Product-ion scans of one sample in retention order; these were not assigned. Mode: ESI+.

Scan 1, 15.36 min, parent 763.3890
strong (>30%): 275.128 313.179 331.189 415.209
medium (5-30%): 257.118 276.131 314.186 317.144 332.196 373.202 391.213 391.264 433.220 434.220 763.395
weak (<5%): 272.205 296.204 315.188 331.306 416.187 504.985 745.393

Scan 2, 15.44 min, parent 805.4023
strong (>30%): 317.139 355.192 373.204 415.216
medium (5-30%): 257.116 299.131 313.188 314.188 318.142 356.192 357.205 359.147 374.210 391.218 397.198 398.209 415.382 416.225 433.216 731.354 787.388 788.416

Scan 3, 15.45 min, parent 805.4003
strong (>30%): 317.138 355.192 373.203 374.205 397.200 415.213
medium (5-30%): 257.116 299.129 313.177 318.146 356.190 359.146 391.209 398.211 416.219 433.224 731.339 787.402
weak (<5%): 295.167 299.169 314.179 360.144

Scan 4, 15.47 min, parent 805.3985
strong (>30%): 317.138 355.192 373.200 415.214
medium (5-30%): 257.119 295.170 299.127 313.183 314.188 318.144 356.189 359.148 374.206 391.213 391.266 397.203 398.204 416.213 433.224 731.347 787.402
weak (<5%): 434.223

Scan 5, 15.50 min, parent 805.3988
strong (>30%): 317.139 355.192 373.202 397.207 415.209
medium (5-30%): 257.116 295.173 299.132 313.184 314.177 318.144 356.195 359.155 374.207 391.214 392.216 398.205 416.218 433.238 731.322 787.401 788.405

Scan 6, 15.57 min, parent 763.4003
strong (>30%): 275.129 313.179 331.189
medium (5-30%): 123.114 257.117 258.117 276.132 314.179 315.191 317.137 318.192 331.081 332.194 373.199 373.243 415.217 415.278 416.211 433.222 434.227 705.407 763.393

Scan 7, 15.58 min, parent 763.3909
strong (>30%): 275.128 313.181 331.192
medium (5-30%): 276.131 295.175 314.186 315.184 317.135 331.092 331.126 332.198 355.181 356.222 373.200 415.206 433.228 434.212 763.398
weak (<5%): 273.161 332.302 333.255 416.223

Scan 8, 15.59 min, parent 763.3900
strong (>30%): 275.128 313.182 331.191
medium (5-30%): 276.133 314.183 317.128 331.084 332.194 373.200 415.220 416.221 433.219
weak (<5%): 219.098 243.089 257.112 258.131 277.136 285.246 296.172 331.016 434.226 434.276

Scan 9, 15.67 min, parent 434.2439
strong (>30%): 211.111 227.106 228.115 241.121 297.184
medium (5-30%): 69.068 83.085 95.086 109.098 123.118 171.079 189.094 197.097 209.095 213.091 215.104 223.118 269.196 271.135 279.172 298.187 299.190

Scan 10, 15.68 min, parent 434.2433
strong (>30%): 227.107 297.186
medium (5-30%): 69.070 151.076 171.079 187.078 189.091 201.092 209.105 211.115 213.094 215.105 223.118 228.110 229.115 241.124 251.179 254.128 255.129 269.204 279.185 298.189

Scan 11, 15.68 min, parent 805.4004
strong (>30%): 317.144 373.198
medium (5-30%): 264.919 295.168 299.127 313.178 318.145 355.194 356.190 359.150 360.209 374.209 375.226 391.207 397.205 415.215 433.216 433.277 787.381 788.414 789.467 789.529

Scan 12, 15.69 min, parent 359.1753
strong (>30%): 109.101 215.071 281.155 299.165
medium (5-30%): 67.053 110.101 173.062 191.073 197.096 199.076 214.067 216.075 217.084 225.089 229.095 253.162 282.156 289.113 297.185 298.188 300.168 301.184

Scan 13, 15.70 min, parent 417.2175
strong (>30%): 297.186
medium (5-30%): 159.088 163.074 187.094 189.086 201.088 211.107 213.093 215.106 223.113 227.111 228.116 241.125 254.130 279.176 298.190
weak (<5%): 69.074 197.105 209.110 229.123 242.153 255.133

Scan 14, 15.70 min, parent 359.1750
strong (>30%): 109.102 191.069 197.096 215.071 281.154 299.164
medium (5-30%): 67.054 83.085 110.107 173.061 199.076 214.064 216.078 217.090 225.094 229.086 243.097 253.155 282.169 297.189 300.166 301.176

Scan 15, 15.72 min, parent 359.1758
strong (>30%): 109.102 215.072 281.155 299.163
medium (5-30%): 173.063 191.071 197.094 199.074 203.073 211.076 214.065 216.079 217.083 225.091 229.086 235.150 243.101 253.161 282.161 297.188 300.170 301.181

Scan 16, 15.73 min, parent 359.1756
strong (>30%): 109.101 191.071 215.070 225.091 281.155 299.164
medium (5-30%): 95.084 173.061 197.096 199.075 203.069 211.076 214.063 216.078 217.086 229.087 243.099 253.159 282.157 289.106 300.169 301.183

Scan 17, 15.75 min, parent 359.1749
strong (>30%): 109.101 191.071 215.069 281.155 299.166 300.170
medium (5-30%): 83.083 173.057 183.079 197.099 199.073 203.068 211.072 214.066 216.075 217.091 225.090 229.085 239.108 253.160 263.146 301.179

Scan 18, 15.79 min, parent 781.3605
strong (>30%): 271.132 313.177 373.199 415.221 433.217 763.375 764.370
medium (5-30%): 271.210 272.138 311.164 317.142 329.175 330.173 331.168 332.157 355.191 374.203 391.220 392.211 434.235 685.294 765.391

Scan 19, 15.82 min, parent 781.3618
strong (>30%): 271.133 373.199 391.212 763.367 764.375
medium (5-30%): 203.070 227.143 259.138 272.130 313.184 314.184 317.142 318.145 331.182 355.198 374.206 415.209 433.230 434.233 703.336 765.363 765.415

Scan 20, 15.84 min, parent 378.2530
strong (>30%): 227.144 245.151 283.206
medium (5-30%): 83.084 109.105 159.080 161.100 171.077 173.092 175.111 185.099 199.109 201.132 212.121 213.128 214.125 215.136 228.149 241.162 284.202 301.220 376.256

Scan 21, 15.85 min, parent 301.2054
strong (>30%): 161.099 173.095 175.111 185.096 199.113 227.143 283.204
medium (5-30%): 69.070 81.071 121.066 147.081 159.079 171.080 172.087 186.099 199.146 201.126 212.115 213.128 215.144 228.144 241.159

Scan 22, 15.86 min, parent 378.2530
strong (>30%): 227.142 245.150 283.207
medium (5-30%): 69.071 109.097 159.082 161.097 171.080 173.099 175.111 185.095 187.109 189.124 199.113 201.124 213.127 215.142 228.147 241.162 246.154 284.212 301.213

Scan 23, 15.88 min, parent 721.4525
strong (>30%): 283.205 301.217 583.412 601.426
medium (5-30%): 227.143 245.150 271.140 284.209 289.144 290.149 302.218 313.185 433.217 565.411 566.402 584.418 602.433 603.444
weak (<5%): 173.097 303.218 415.220 585.428

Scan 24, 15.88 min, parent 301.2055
strong (>30%): 159.080 173.096 175.112 185.096 213.128 227.144 283.206
medium (5-30%): 69.069 81.069 109.102 121.066 147.079 161.097 171.080 198.105 199.113 201.127 212.120 215.147 228.148 241.156 284.206

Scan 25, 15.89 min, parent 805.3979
strong (>30%): 313.178 317.137 373.201 787.398
medium (5-30%): 109.099 257.121 295.166 299.137 318.145 355.189 356.198 374.201 391.217 392.217 397.194 415.216 433.219 709.375 727.415 769.384 770.404 788.420

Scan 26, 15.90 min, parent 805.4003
strong (>30%): 313.181 317.136 355.190 373.203 787.396
medium (5-30%): 257.116 295.168 314.180 318.144 356.190 374.202 375.206 391.212 397.194 415.208 433.228 709.363 727.381 769.401 770.389 788.407 789.419

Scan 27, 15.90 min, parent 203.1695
strong (>30%): 91.055 105.071 119.085 147.116
medium (5-30%): 67.054 69.069 77.037 79.052 81.069 93.072 95.088 106.074 107.086 109.099 117.071 120.090 121.102 131.085 133.101 145.098 159.116 161.129

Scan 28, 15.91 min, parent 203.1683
strong (>30%): 91.053 105.070 119.085 133.102 147.118
medium (5-30%): 67.054 79.055 81.069 83.083 93.071 95.089 107.085 109.102 117.068 120.090 121.104 131.087 145.099 146.107 148.126 160.123 161.132

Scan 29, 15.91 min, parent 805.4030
strong (>30%): 313.183 317.140 355.190 373.200 787.402
medium (5-30%): 257.116 295.163 314.173 318.138 356.196 374.200 391.210 398.221 415.215 433.215 434.228 709.361 727.380 769.381 770.403 788.420 789.402

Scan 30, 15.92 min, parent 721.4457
strong (>30%): 283.205 301.216 302.217 583.419 601.427
medium (5-30%): 227.149 245.154 271.126 284.213 285.214 289.144 290.166 313.172 373.198 415.212 433.219 565.402 566.426 583.519 584.415 585.424 602.431

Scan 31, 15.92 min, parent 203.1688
strong (>30%): 91.055 105.070 119.085 133.102 147.117
medium (5-30%): 67.054 77.038 79.053 81.070 93.069 95.086 106.074 107.086 109.101 121.103 123.115 145.102 148.120 159.121 160.125 161.133 175.149

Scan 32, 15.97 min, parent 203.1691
strong (>30%): 91.055 105.070 119.085 133.101 147.117
medium (5-30%): 67.055 69.070 77.037 79.053 81.070 93.069 95.087 106.074 107.088 109.101 117.070 120.087 121.102 131.085 145.102 148.119 161.132

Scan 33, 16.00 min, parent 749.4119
strong (>30%): 191.071 315.196
medium (5-30%): 177.055 189.056 203.072 205.085 245.115 259.133 297.185 316.200 357.205
weak (<5%): 125.131 192.076 217.085 219.105 231.101 247.130 315.088 358.206

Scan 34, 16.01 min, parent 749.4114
strong (>30%): 191.071 315.196
medium (5-30%): 189.054 192.072 203.070 205.086 231.102 259.133 297.183 316.200 357.207
weak (<5%): 111.118 125.132 177.054 217.085 219.106 245.117 247.137 260.133 271.206 317.203 358.205

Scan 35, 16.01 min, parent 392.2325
strong (>30%): 191.071
medium (5-30%): 69.069 145.063 147.080 159.080 177.056 189.057 192.072 203.070 205.086 217.087 231.103 245.117 315.195 376.261
weak (<5%): 83.085 173.061 201.130 219.102 247.131 259.131 297.184

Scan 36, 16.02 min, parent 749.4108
strong (>30%): 191.071 315.196
medium (5-30%): 189.055 203.070 205.086 245.116 259.133 297.184 316.198 357.206
weak (<5%): 111.118 177.056 192.074 217.088 219.102 231.103 358.207

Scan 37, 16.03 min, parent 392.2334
strong (>30%): 191.071
medium (5-30%): 69.069 145.063 147.081 159.080 173.060 177.056 189.054 192.076 203.071 205.086 231.103 245.117 297.188 315.192
weak (<5%): 111.116 161.098 204.072 217.089 219.113 259.133 376.255

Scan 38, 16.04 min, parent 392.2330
strong (>30%): 191.071
medium (5-30%): 69.069 147.081 159.081 177.052 189.056 192.076 203.070 205.087 217.087 231.102 245.118 259.134 297.185 315.194
weak (<5%): 145.065 173.060 201.126 204.077 206.096 219.105 271.206

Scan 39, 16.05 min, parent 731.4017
strong (>30%): 297.185 357.206
medium (5-30%): 215.109 227.146 229.124 255.180 298.186 358.209
weak (<5%): 199.108 227.107 228.132 230.133 241.128 256.176 279.181 311.190 315.191 320.304 359.203 593.359 650.229 653.399

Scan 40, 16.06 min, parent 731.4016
strong (>30%): 297.186 357.206
medium (5-30%): 215.108 229.122 255.174 298.189 299.189 358.211 359.203
weak (<5%): 121.074 227.102 227.142 230.123 241.116 256.179 269.189 311.200 315.165 593.344 653.388 654.396 714.446

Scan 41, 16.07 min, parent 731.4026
strong (>30%): 297.184 357.207
medium (5-30%): 227.143 229.124 298.189 358.208
weak (<5%): 83.048 173.058 213.127 215.107 230.125 241.127 253.164 255.128 255.167 256.184 279.169 311.199 358.295 359.211 593.363 713.425

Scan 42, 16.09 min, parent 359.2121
strong (>30%): 177.093 189.090 229.127
medium (5-30%): 69.070 95.087 109.101 137.061 143.085 159.084 171.082 175.080 178.094 185.095 187.079 191.108 197.097 213.129 215.109 217.125 225.127 243.140 299.207

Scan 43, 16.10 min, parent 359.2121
strong (>30%): 177.091 229.122
medium (5-30%): 69.069 95.086 109.102 137.059 157.066 159.081 171.082 175.077 178.096 187.075 189.093 191.108 197.094 201.090 203.106 215.104 217.127 225.130 243.138 299.204

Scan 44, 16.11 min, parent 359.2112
strong (>30%): 177.091
medium (5-30%): 69.068 95.085 109.100 123.117 137.062 157.064 159.082 163.076 171.080 175.077 178.095 187.075 189.091 191.108 201.091 203.109 215.108 217.124 229.123 243.138 299.202

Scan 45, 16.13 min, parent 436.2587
strong (>30%): 177.091 299.203
medium (5-30%): 95.087 109.100 123.117 137.059 157.066 175.077 178.094 189.092 191.107 203.107 211.111 215.111 217.125 229.123 243.138 257.149 281.190 300.208
weak (<5%): 163.079 213.130

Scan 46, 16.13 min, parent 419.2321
strong (>30%): 177.091 189.091 229.122 243.138 299.202
medium (5-30%): 69.069 95.085 109.101 123.116 171.082 175.077 178.093 187.076 191.106 203.111 215.107 217.120 225.126 244.143 257.156 281.191 300.205

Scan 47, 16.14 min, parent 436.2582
strong (>30%): 177.092 299.201
medium (5-30%): 95.085 109.101 123.117 137.058 171.079 175.076 178.094 189.090 190.091 191.107 203.105 213.130 215.107 217.126 229.121 243.139 257.151 281.187 300.206 359.218

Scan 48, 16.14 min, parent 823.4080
strong (>30%): 313.183 317.138 355.190 373.202 391.211 415.218 769.381 787.401 788.408
medium (5-30%): 295.172 314.184 318.145 374.198 392.208 433.225 709.374 727.386 789.376 789.431 805.414 805.470 806.414

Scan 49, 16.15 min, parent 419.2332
strong (>30%): 177.091 189.091 229.124 299.201
medium (5-30%): 83.085 95.086 109.103 123.118 163.074 171.080 175.073 178.095 187.074 191.107 203.104 215.109 217.122 243.137 257.155 281.195 282.219 300.205

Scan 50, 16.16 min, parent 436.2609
strong (>30%): 177.090 299.201
medium (5-30%): 69.072 95.089 109.102 123.117 137.060 157.070 163.076 175.074 178.095 189.091 191.108 203.108 215.105 217.123 229.125 230.126 243.137 257.154 281.191 300.202

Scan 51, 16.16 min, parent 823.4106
strong (>30%): 313.178 317.142 355.194 373.202 391.212 433.220 787.408 787.503 788.406
medium (5-30%): 295.166 314.187 318.149 356.193 374.199 397.199 415.216 710.377 727.366 769.382 770.409 789.423 805.418

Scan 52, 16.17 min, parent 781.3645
strong (>30%): 271.133 313.179 373.202 391.217 763.382 764.368
medium (5-30%): 257.120 272.137 314.179 317.140 331.161 333.227 349.154 355.193 374.221 389.185 392.216 415.215 433.226 685.337 745.366 765.370

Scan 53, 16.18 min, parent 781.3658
strong (>30%): 271.133 313.178 373.201 391.210 763.363 764.374
medium (5-30%): 243.101 272.135 295.166 297.177 314.186 317.135 331.158 348.193 374.200 415.205 433.223 625.311 667.336 685.349 686.335 765.394

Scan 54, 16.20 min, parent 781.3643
strong (>30%): 271.137 313.183 373.211 391.210 763.372 764.374
medium (5-30%): 127.110 257.121 272.142 314.179 317.136 329.182 331.155 355.195 374.207 391.294 392.211 415.210 433.220 685.358 765.379 766.375

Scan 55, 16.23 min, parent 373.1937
strong (>30%): 109.102 205.088 313.182
medium (5-30%): 67.055 81.069 83.087 110.103 177.057 177.095 183.089 187.077 203.070 204.073 217.080 218.087 229.082 231.097 257.120 267.187 285.194 314.175 315.338

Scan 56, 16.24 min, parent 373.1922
strong (>30%): 109.103 205.090 313.179
medium (5-30%): 67.055 81.069 110.105 159.081 187.079 201.136 203.073 213.097 215.061 217.086 229.087 230.086 239.107 243.102 257.114 259.138 295.214 298.161 314.179

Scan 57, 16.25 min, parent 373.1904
strong (>30%): 109.102 205.085 313.180
medium (5-30%): 67.056 81.070 110.105 159.079 203.070 206.088 229.083 243.095 314.178
weak (<5%): 83.091 185.093 187.080 199.077 201.087 211.102 215.068 217.087 257.114 267.182

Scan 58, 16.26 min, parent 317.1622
strong (>30%): 133.065 145.064 159.079 177.056 205.051
medium (5-30%): 69.068 105.073 117.069 131.084 146.077 146.108 147.082 159.041 161.063 185.059 187.039 189.057 191.035 191.072 203.071 217.088 219.065

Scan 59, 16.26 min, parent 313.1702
strong (>30%): 109.102 145.064 159.081
medium (5-30%): 69.070 117.067 131.083 133.065 143.103 144.060 147.079 151.038 157.066 169.074 173.063 177.054 185.061 189.064 191.068 203.076 205.087 229.127 243.108

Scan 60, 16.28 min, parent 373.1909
strong (>30%): 109.101
medium (5-30%): 67.054 110.106 205.086 229.088 313.181 314.183
weak (<5%): 81.069 83.085 159.079 187.079 203.069 206.092 217.084 230.094 231.099 243.106 285.183

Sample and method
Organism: Eremophila glabra
Mass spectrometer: micrOTOF-Q II
Phylogenetic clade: h14
Material: leaf extract
Setting: eremean
Title: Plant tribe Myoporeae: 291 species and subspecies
